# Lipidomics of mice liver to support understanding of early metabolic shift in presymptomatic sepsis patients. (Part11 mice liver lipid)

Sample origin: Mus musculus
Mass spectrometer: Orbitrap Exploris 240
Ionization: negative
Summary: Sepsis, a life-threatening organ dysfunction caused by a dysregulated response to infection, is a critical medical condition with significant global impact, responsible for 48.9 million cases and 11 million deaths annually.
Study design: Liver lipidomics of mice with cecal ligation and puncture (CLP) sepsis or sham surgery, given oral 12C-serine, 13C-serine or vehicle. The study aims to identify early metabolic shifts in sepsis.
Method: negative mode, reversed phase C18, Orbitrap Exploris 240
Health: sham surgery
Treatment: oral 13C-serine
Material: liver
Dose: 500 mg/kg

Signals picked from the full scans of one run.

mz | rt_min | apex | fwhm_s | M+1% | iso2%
922.816 | 21.01 | 3.1e5 | 6 | 41 | -
996.823 | 21.01 | 2.9e5 | 5 | - | -
838.852 | 21.01 | 2.7e5 | 5 | 28 | -
371.901 | 21.01 | 2.5e5 | 8 | - | -
575.863 | 21.01 | 2.2e5 | 5 | - | -
1148.772 | 21.01 | 2.1e5 | 3 | - | -
1064.810 | 21.01 | 1.9e5 | 5 | - | -
920.806 | 21.01 | 1.9e5 | 5 | - | -
906.841 | 21.01 | 1.8e5 | 6 | - | -
824.809 | 21.01 | 1.8e5 | 5 | 49 | -
912.790 | 21.01 | 1.7e5 | 6 | - | -
711.837 | 21.01 | 1.6e5 | 6 | - | -
974.827 | 21.01 | 1.5e5 | 5 | - | -
1070.759 | 21.01 | 1.4e5 | 5 | 45 | -
1042.815 | 21.01 | 1.4e5 | 3 | - | -
871.811 | 21.01 | 1.2e5 | 7 | - | -
843.821 | 21.01 | 1.1e5 | 7 | - | -
761.840 | 21.01 | 9.3e4 | 5 | - | -
552.857 | 21.01 | 9.3e4 | 5 | - | -
1004.763 | 21.01 | 8.6e4 | 7 | - | -
988.795 | 21.01 | 8.6e4 | 5 | - | -
762.835 | 21.01 | 8.2e4 | 3 | - | -
750.873 | 21.01 | 7.6e4 | 5 | - | -
961.793 | 21.01 | 6.6e4 | 7 | - | -
227.496 | 21.01 | 6.6e4 | 10 | - | -
732.816 | 21.01 | 5.9e4 | 12 | - | -
770.865 | 21.03 | 3.5e5 | 6 | - | -
1012.797 | 21.03 | 2.6e5 | 5 | - | -
400.909 | 21.03 | 2.4e5 | 7 | - | -
756.821 | 21.03 | 1.7e5 | 5 | 58 | -
892.795 | 21.03 | 1.6e5 | 5 | - | -
1080.781 | 21.03 | 1.5e5 | 5 | - | -
828.823 | 21.03 | 1.3e5 | 7 | - | -
620.846 | 21.03 | 1.3e5 | 8 | - | -
688.834 | 21.03 | 1.3e5 | 7 | - | -
332.922 | 21.03 | 1.2e5 | 10 | - | -
1126.775 | 21.03 | 1.2e5 | 3 | - | -
936.782 | 21.03 | 1.1e5 | 7 | - | -
980.779 | 21.03 | 1.0e5 | 7 | - | -
900.822 | 21.03 | 1.0e5 | 7 | - | -
954.764 | 21.03 | 9.3e4 | 4 | - | -
606.872 | 21.03 | 9.0e4 | 5 | - | -
992.747 | 21.03 | 8.2e4 | 4 | - | -
347.003 | 21.03 | 7.9e4 | 6 | - | -
742.849 | 21.03 | 7.5e4 | 6 | - | -
973.779 | 21.03 | 7.1e4 | 5 | - | -
264.934 | 21.03 | 7.1e4 | 9 | - | -
1222.709 | 21.03 | 6.9e4 | 5 | - | -
668.841 | 21.03 | 6.2e4 | 5 | - | -
343.995 | 21.04 | 2.9e5 | 12 | - | -
866.797 | 21.04 | 2.5e5 | 8 | - | -
934.785 | 21.04 | 2.4e5 | 7 | - | -
802.815 | 21.04 | 2.1e5 | 5 | 47 | 40
734.828 | 21.04 | 2.0e5 | 7 | - | -
938.791 | 21.04 | 2.0e5 | 5 | 54 | -
990.803 | 21.04 | 1.9e5 | 5 | - | -
530.867 | 21.04 | 1.7e5 | 7 | - | -
1006.779 | 21.04 | 1.5e5 | 6 | - | -
1058.792 | 21.04 | 1.5e5 | 5 | - | -
882.774 | 21.04 | 1.4e5 | 6 | - | -
780.824 | 21.04 | 1.4e5 | 8 | - | -
848.812 | 21.04 | 1.4e5 | 5 | 51 | -
814.787 | 21.04 | 1.2e5 | 9 | - | -
402.885 | 21.04 | 1.1e5 | 10 | - | -
1194.761 | 21.04 | 1.1e5 | 3 | - | -
746.801 | 21.04 | 1.1e5 | 7 | - | -
984.786 | 21.04 | 1.0e5 | 7 | - | -
766.851 | 21.04 | 9.9e4 | 4 | - | -
462.879 | 21.04 | 8.2e4 | 17 | - | -
748.870 | 21.04 | 7.6e4 | 6 | - | -
1029.781 | 21.04 | 7.5e4 | 4 | - | -
682.883 | 21.04 | 6.3e4 | 5 | - | -
798.810 | 21.05 | 2.8e5 | 8 | - | -
662.841 | 21.05 | 2.7e5 | 5 | - | -
1002.773 | 21.05 | 2.3e5 | 5 | - | -
526.868 | 21.05 | 2.3e5 | 5 | - | -
870.803 | 21.05 | 1.8e5 | 5 | - | -
1064.744 | 21.05 | 1.5e5 | 7 | - | -
708.830 | 21.05 | 1.5e5 | 9 | - | -
610.828 | 21.05 | 1.5e5 | 5 | - | -
996.759 | 21.05 | 1.4e5 | 7 | - | -
628.873 | 21.05 | 1.4e5 | 11 | - | -
696.861 | 21.05 | 1.3e5 | 8 | - | -
1074.765 | 21.05 | 1.3e5 | 4 | - | -
201.071 | 21.05 | 1.2e5 | 9 | - | -
1086.737 | 21.05 | 1.2e5 | 6 | - | -
1132.730 | 21.05 | 1.2e5 | 6 | - | -
764.847 | 21.05 | 1.2e5 | 7 | - | -
568.902 | 21.05 | 1.1e5 | 5 | - | -
396.891 | 21.05 | 1.1e5 | 8 | - | -
614.896 | 21.05 | 8.2e4 | 5 | - | -
1110.734 | 21.05 | 7.8e4 | 5 | - | -
818.791 | 21.05 | 7.1e4 | 7 | - | -
750.805 | 21.05 | 7.1e4 | 9 | - | -
758.829 | 21.05 | 6.9e4 | 3 | - | -
206.966 | 21.05 | 6.8e4 | 3 | - | -
546.909 | 21.05 | 6.3e4 | 5 | - | -
612.895 | 21.05 | 6.3e4 | 9 | - | -
598.854 | 21.06 | 1.8e5 | 7 | - | -
950.763 | 21.06 | 1.6e5 | 7 | - | -
844.802 | 21.06 | 1.3e5 | 9 | - | -
1018.750 | 21.06 | 1.3e5 | 5 | - | -
776.815 | 21.06 | 1.3e5 | 11 | - | -
712.837 | 21.06 | 1.2e5 | 13 | - | -
678.815 | 21.06 | 1.2e5 | 5 | - | -
542.840 | 21.06 | 1.1e5 | 5 | - | -
1048.765 | 21.06 | 1.1e5 | 5 | - | -
832.835 | 21.06 | 1.1e5 | 9 | - | -
856.772 | 21.06 | 8.5e4 | 5 | - | -
408.933 | 21.06 | 7.1e4 | 13 | - | -
322.904 | 21.07 | 3.0e5 | 8 | - | -
640.842 | 21.07 | 1.7e5 | 8 | - | -
666.841 | 21.07 | 1.6e5 | 7 | - | -
860.787 | 21.07 | 1.5e5 | 7 | - | -
928.774 | 21.07 | 1.4e5 | 7 | - | -
668.797 | 21.07 | 6.4e4 | 3 | - | -
990.742 | 21.07 | 6.4e4 | 9 | - | -
254.917 | 21.08 | 3.2e5 | 11 | - | -
390.892 | 21.08 | 2.4e5 | 8 | - | -
458.880 | 21.08 | 1.9e5 | 8 | - | -
644.850 | 21.08 | 1.4e5 | 17 | - | -
572.857 | 21.08 | 1.2e5 | 7 | - | -
1012.735 | 21.08 | 1.0e5 | 5 | - | -
944.749 | 21.08 | 9.0e4 | 5 | - | -
770.803 | 21.08 | 8.7e4 | 8 | - | -
876.761 | 21.08 | 8.5e4 | 6 | - | -
393.894 | 21.08 | 7.0e4 | 4 | - | -
704.813 | 21.08 | 6.5e4 | 5 | - | -
476.921 | 21.08 | 6.5e4 | 8 | - | -
488.828 | 21.08 | 6.1e4 | 5 | - | -
656.825 | 21.09 | 1.7e5 | 9 | - | -
792.796 | 21.09 | 1.5e5 | 9 | - | -
588.837 | 21.09 | 1.4e5 | 10 | - | -
452.862 | 21.09 | 1.2e5 | 13 | - | -
474.853 | 21.09 | 8.2e4 | 6 | - | -
808.772 | 21.09 | 7.2e4 | 7 | - | -
934.728 | 21.09 | 7.2e4 | 5 | - | -
922.758 | 21.09 | 7.0e4 | 9 | - | -
672.799 | 21.09 | 6.1e4 | 9 | - | -
600.811 | 21.09 | 6.0e4 | 5 | - | -
1002.712 | 21.09 | 5.9e4 | 6 | - | -
906.778 | 21.09 | 5.7e4 | 6 | - | -
724.810 | 21.10 | 1.5e5 | 9 | - | -
560.886 | 21.10 | 1.0e5 | 15 | - | -
260.873 | 21.10 | 7.8e4 | 11 | - | -
838.791 | 21.10 | 7.2e4 | 7 | - | -
662.780 | 21.10 | 6.0e4 | 5 | - | -
396.848 | 21.10 | 5.9e4 | 6 | - | -
520.850 | 21.11 | 1.1e5 | 12 | - | -
436.882 | 21.11 | 7.8e4 | 10 | - | -
740.784 | 21.11 | 7.0e4 | 7 | - | -
328.861 | 21.11 | 6.6e4 | 5 | - | -
604.810 | 21.11 | 6.6e4 | 10 | - | -
368.897 | 21.12 | 5.8e4 | 9 | - | -
420.841 | 21.14 | 8.8e4 | 11 | - | -
702.816 | 21.14 | 7.4e4 | 11 | - | -
200.859 | 21.15 | 1.2e5 | 5 | - | -
492.898 | 21.16 | 1.1e5 | 20 | - | -
232.922 | 21.16 | 7.2e4 | 15 | - | -
634.828 | 21.16 | 7.0e4 | 11 | - | -
202.940 | 21.16 | 6.3e4 | 13 | - | -
384.875 | 21.17 | 1.4e5 | 16 | - | -
718.794 | 21.17 | 8.7e4 | 11 | - | -
201.941 | 21.18 | 7.2e4 | 12 | - | -
212.911 | 21.18 | 6.7e4 | 12 | - | -
566.841 | 21.19 | 7.8e4 | 17 | - | -
650.807 | 21.20 | 8.3e4 | 17 | - | -
498.853 | 21.20 | 6.4e4 | 20 | - | -
316.887 | 21.21 | 1.2e5 | 25 | - | -
576.863 | 21.23 | 1.4e5 | 26 | - | -
424.911 | 21.23 | 1.3e5 | 30 | - | -
356.924 | 21.23 | 1.1e5 | 29 | - | -
252.927 | 21.24 | 6.0e4 | 22 | - | -
225.799 | 21.25 | 7.8e4 | 13 | - | -
582.820 | 21.27 | 9.6e4 | 18 | - | -
273.960 | 21.27 | 6.2e4 | 19 | - | -
272.959 | 21.29 | 1.5e5 | 24 | - | -
622.856 | 21.31 | 7.6e4 | 25 | 26 | -
514.833 | 21.32 | 1.2e5 | 24 | - | -
696.799 | 21.32 | 6.6e4 | 11 | - | -
239.949 | 21.35 | 3.4e5 | 3 | - | -
498.789 | 21.35 | 2.4e5 | 3 | - | -
241.946 | 21.35 | 1.2e5 | 3 | - | -
227.894 | 21.35 | 1.1e5 | 3 | - | -
420.841 | 21.35 | 1.1e5 | 3 | - | -
304.870 | 21.35 | 8.4e4 | 3 | - | -
271.921 | 21.35 | 6.8e4 | 5 | - | -
239.949 | 21.46 | 2.0e5 | 3 | - | -
352.854 | 21.46 | 9.8e4 | 5 | - | -
